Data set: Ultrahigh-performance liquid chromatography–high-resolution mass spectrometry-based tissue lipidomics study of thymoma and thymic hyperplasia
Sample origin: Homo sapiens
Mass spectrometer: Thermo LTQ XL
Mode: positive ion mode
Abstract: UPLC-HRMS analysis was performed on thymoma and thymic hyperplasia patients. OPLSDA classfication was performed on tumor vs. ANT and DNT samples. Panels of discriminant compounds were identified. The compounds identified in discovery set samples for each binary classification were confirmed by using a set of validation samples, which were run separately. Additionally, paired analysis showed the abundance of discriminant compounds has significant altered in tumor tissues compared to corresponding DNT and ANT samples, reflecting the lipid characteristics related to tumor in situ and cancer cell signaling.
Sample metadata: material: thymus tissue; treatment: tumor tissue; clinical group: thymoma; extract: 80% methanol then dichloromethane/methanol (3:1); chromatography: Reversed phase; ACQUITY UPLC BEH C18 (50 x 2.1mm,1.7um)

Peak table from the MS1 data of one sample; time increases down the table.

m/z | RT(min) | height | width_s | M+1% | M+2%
545.457 | 5.71 | 6.2e3 | 48 | - | -
785.586 | 5.73 | 2.2e4 | 9 | 28 | -
929.492 | 5.74 | 7.6e3 | 7 | 52 | -
784.558 | 5.74 | 6.5e3 | 9 | - | -
881.511 | 5.74 | 5.8e3 | 11 | 55 | -
840.572 | 5.76 | 3.6e4 | 10 | 53 | 10
466.532 | 5.76 | 1.6e4 | 7 | 32 | -
859.530 | 5.76 | 7.9e3 | 8 | 80 | 30
816.571 | 5.78 | 3.4e4 | 9 | 34 | 10
692.519 | 5.78 | 1.4e4 | 9 | 41 | -
386.376 | 5.78 | 6.0e3 | 6 | 31 | -
856.583 | 5.79 | 6.8e4 | 9 | 47 | -
721.582 | 5.79 | 2.5e4 | 9 | 41 | 12
544.454 | 5.79 | 2.2e4 | 57 | - | -
369.350 | 5.81 | 5.9e4 | 8 | 16 | -
100.288 | 5.81 | 5.5e4 | 10 | - | -
100.399 | 5.81 | 2.6e4 | 9 | - | -
885.543 | 5.81 | 7.7e3 | 5 | 53 | -
429.404 | 5.83 | 7.3e4 | 55 | 18 | -
907.526 | 5.83 | 6.6e3 | 10 | 48 | -
930.603 | 5.85 | 1.4e4 | 14 | 42 | 20
810.596 | 5.88 | 1.3e4 | 16 | 54 | 13
782.546 | 5.90 | 2.5e4 | 8 | - | -
782.598 | 5.90 | 2.3e4 | 9 | 28 | -
782.535 | 5.90 | 1.7e4 | 9 | 46 | -
783.599 | 5.90 | 9.9e3 | 8 | - | -
540.548 | 5.90 | 9.6e3 | 12 | - | -
882.597 | 5.92 | 2.0e4 | 9 | 53 | 15
784.508 | 5.95 | 1.1e4 | 13 | 53 | -
858.596 | 5.97 | 1.6e4 | 12 | - | -
196.799 | 5.97 | 7.1e3 | 14 | - | -
719.539 | 5.97 | 6.7e3 | 20 | - | -
714.503 | 5.97 | 6.4e3 | 12 | 42 | -
132.101 | 5.98 | 9.1e4 | 7 | - | -
790.533 | 5.98 | 1.1e4 | 9 | 57 | -
540.558 | 5.98 | 6.3e3 | 7 | 47 | -
852.557 | 6.00 | 5.1e4 | 9 | 44 | 14
174.160 | 6.02 | 7.7e4 | 48 | - | -
132.101 | 6.04 | 8.6e4 | 24 | - | -
436.340 | 6.04 | 6.0e4 | 58 | - | -
928.587 | 6.04 | 1.8e4 | 22 | 47 | -
810.524 | 6.04 | 1.6e4 | 16 | 49 | -
718.535 | 6.04 | 1.5e4 | 23 | - | -
788.539 | 6.04 | 1.4e4 | 10 | 37 | -
652.446 | 6.04 | 1.2e4 | 7 | 39 | -
738.503 | 6.04 | 1.1e4 | 11 | 53 | -
794.567 | 6.05 | 4.1e4 | 12 | 39 | 11
740.555 | 6.05 | 9.8e3 | 11 | 45 | -
536.145 | 6.07 | 1.3e4 | 13 | 49 | 34
537.178 | 6.07 | 6.7e3 | 14 | - | -
537.145 | 6.07 | 6.0e3 | 12 | - | -
540.157 | 6.11 | 2.8e4 | 8 | 20 | -
196.795 | 6.11 | 7.6e3 | 13 | - | -
878.573 | 6.13 | 6.8e4 | 12 | 39 | 10
564.194 | 6.13 | 1.9e4 | 12 | 30 | 21
766.571 | 6.16 | 2.1e4 | 18 | 41 | 8
241.252 | 6.18 | 5.4e4 | 8 | 8 | -
631.493 | 6.18 | 2.1e4 | 9 | 40 | -
196.798 | 6.18 | 7.8e3 | 9 | - | -
536.137 | 6.18 | 5.7e3 | 13 | - | -
283.299 | 6.20 | 5.4e4 | 9 | 13 | -
586.435 | 6.20 | 6.2e3 | 9 | 54 | -
445.366 | 6.23 | 8.8e4 | 8 | 18 | 2
309.314 | 6.23 | 1.2e4 | 10 | - | -
266.284 | 6.25 | 3.7e4 | 8 | 12 | -
842.586 | 6.25 | 1.0e4 | 19 | 46 | -
740.521 | 6.27 | 4.7e4 | 11 | 52 | 8
806.510 | 6.27 | 7.8e3 | 10 | 40 | 54
760.509 | 6.27 | 7.7e3 | 17 | 59 | -
806.618 | 6.27 | 6.3e3 | 8 | 55 | -
1194.815 | 6.28 | 6.7e4 | 8 | 74 | 28
572.486 | 6.28 | 1.2e4 | 17 | 35 | -
196.796 | 6.28 | 8.2e3 | 15 | - | -
806.639 | 6.28 | 7.7e3 | 10 | - | -
806.493 | 6.28 | 7.3e3 | 9 | 59 | 35
592.455 | 6.28 | 7.3e3 | 11 | 45 | -
807.547 | 6.30 | 1.1e4 | 10 | 58 | 25
828.546 | 6.32 | 6.4e3 | 11 | 68 | -
820.580 | 6.32 | 5.7e3 | 11 | 55 | -
790.536 | 6.33 | 2.0e4 | 11 | 47 | -
764.539 | 6.35 | 1.0e4 | 9 | 38 | -
760.197 | 6.35 | 7.6e3 | 10 | 61 | 50
661.640 | 6.35 | 6.9e3 | 57 | - | -
770.567 | 6.37 | 4.9e4 | 12 | 35 | 10
576.548 | 6.37 | 4.1e4 | 8 | 34 | -
806.537 | 6.37 | 1.4e4 | 10 | 50 | -
790.554 | 6.37 | 1.3e4 | 9 | - | -
1024.673 | 6.39 | 1.3e4 | 10 | 55 | 21
878.572 | 6.42 | 5.5e4 | 11 | 45 | 12
522.595 | 6.42 | 8.3e3 | 46 | 51 | -
791.557 | 6.42 | 6.1e3 | 7 | - | -
809.564 | 6.42 | 6.0e3 | 14 | - | -
151.096 | 6.46 | 8.0e3 | 47 | - | -
118.086 | 6.47 | 8.9e4 | 7 | - | -
660.637 | 6.47 | 1.4e4 | 68 | - | -
437.343 | 6.47 | 1.1e4 | 58 | - | -
132.101 | 6.51 | 8.5e4 | 125 | - | -
904.587 | 6.51 | 2.4e4 | 10 | 57 | 14
602.562 | 6.51 | 6.3e3 | 11 | 52 | -
555.544 | 6.53 | 2.7e4 | 6 | 29 | -
